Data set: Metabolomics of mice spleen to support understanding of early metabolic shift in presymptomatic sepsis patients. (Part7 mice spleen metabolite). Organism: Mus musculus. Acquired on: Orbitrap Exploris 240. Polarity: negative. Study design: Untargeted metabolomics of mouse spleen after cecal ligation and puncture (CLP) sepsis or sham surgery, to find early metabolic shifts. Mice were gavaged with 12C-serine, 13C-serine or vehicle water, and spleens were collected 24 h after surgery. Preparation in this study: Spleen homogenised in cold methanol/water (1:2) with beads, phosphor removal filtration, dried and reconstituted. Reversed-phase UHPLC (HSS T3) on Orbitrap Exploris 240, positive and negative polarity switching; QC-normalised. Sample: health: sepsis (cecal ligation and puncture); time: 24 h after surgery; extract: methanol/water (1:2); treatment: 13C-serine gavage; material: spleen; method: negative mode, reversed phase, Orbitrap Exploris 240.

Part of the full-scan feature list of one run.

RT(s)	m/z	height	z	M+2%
345	375.171	1.0e5	-	-
345	896.998	9.9e4	2	-
345	370.992	7.1e4	-	-
345	943.508	6.8e4	-	-
345	307.126	6.4e4	-	-
345	225.897	4.9e5	-	-
345	904.516	4.3e5	2	-
345	136.910	2.7e5	-	-
345	128.878	1.3e5	-	-
345	172.868	1.3e5	-	-
345	371.266	1.2e5	-	-
345	483.222	9.0e4	-	-
345	138.907	9.0e4	-	-
345	257.914	7.5e4	-	-
345	361.117	7.0e4	-	-
345	248.887	6.5e4	-	-
345	258.916	6.1e4	-	-
346	580.285	2.9e5	1	-
346	180.900	2.1e5	-	-
346	170.871	1.8e5	-	-
346	387.102	1.6e5	-	-
346	487.118	1.4e5	-	-
346	217.866	1.4e5	-	-
346	414.029	8.3e4	-	-
346	182.897	7.9e4	-	-
346	197.902	7.6e4	-	-
346	238.858	6.9e4	-	-
346	645.822	6.3e4	-	-
346	92.920	6.1e4	-	-
347	373.123	1.6e5	-	-
347	357.214	1.4e5	-	-
347	424.058	1.1e5	-	-
347	302.172	1.1e5	-	-
347	227.104	1.1e5	-	-
347	369.031	8.7e4	-	-
347	377.044	8.7e4	-	-
347	393.128	8.1e4	-	-
347	309.109	8.0e4	-	-
347	349.026	6.8e4	-	-
347	391.112	6.6e4	-	-
347	422.042	6.5e4	-	-
347	358.198	4.2e5	1	-
347	290.115	2.3e5	-	-
347	410.205	1.5e5	-	-
347	393.039	1.1e5	-	-
347	478.241	8.0e4	-	-
348	88.040	4.5e5	-	-
348	306.992	3.2e5	-	-
348	271.015	3.1e5	-	-
348	308.000	2.4e5	-	-
348	583.150	2.3e5	-	-
348	343.976	1.8e5	-	-
348	403.068	1.8e5	-	-
348	281.099	1.7e5	-	-
348	477.257	1.7e5	-	-
348	372.139	1.4e5	-	-
348	317.020	1.3e5	-	-
348	272.024	1.2e5	-	-
348	490.126	1.2e5	-	-
348	318.029	1.1e5	-	-
348	345.973	1.1e5	-	-
348	254.080	1.0e5	-	-
348	342.968	9.4e4	-	-
348	358.071	9.3e4	-	-
348	308.989	9.0e4	-	-
348	244.100	7.6e4	-	-
348	309.996	7.6e4	-	-
348	288.157	7.5e4	-	-
349	359.974	4.4e5	-	-
349	570.143	4.0e5	1	-
349	335.034	3.4e5	1	26
349	361.971	2.5e5	-	-
349	466.223	2.4e5	-	-
349	325.005	2.3e5	-	-
349	350.172	1.9e5	-	-
349	360.981	1.8e5	-	-
349	334.026	1.8e5	-	-
349	331.141	1.7e5	-	-
349	303.096	1.2e5	-	-
349	376.037	1.2e5	-	-
349	362.978	1.2e5	-	-
349	524.137	1.1e5	-	-
349	480.964	1.1e5	-	-
349	349.101	1.1e5	-	-
349	378.036	1.1e5	-	-
349	318.113	1.0e5	-	-
349	525.143	1.0e5	-	-
349	351.078	9.8e4	-	-
349	327.002	7.9e4	-	-
349	236.106	7.3e4	-	-
349	548.159	6.7e4	-	-
349	331.162	6.5e4	-	-
349	368.007	6.2e4	-	-
349	925.029	2.9e5	2	-
349	377.183	2.5e5	1	-
349	483.229	2.1e5	-	-
349	386.205	1.8e5	-	-
349	392.035	1.6e5	-	-
349	434.205	1.4e5	-	-
349	948.032	1.3e5	2	-
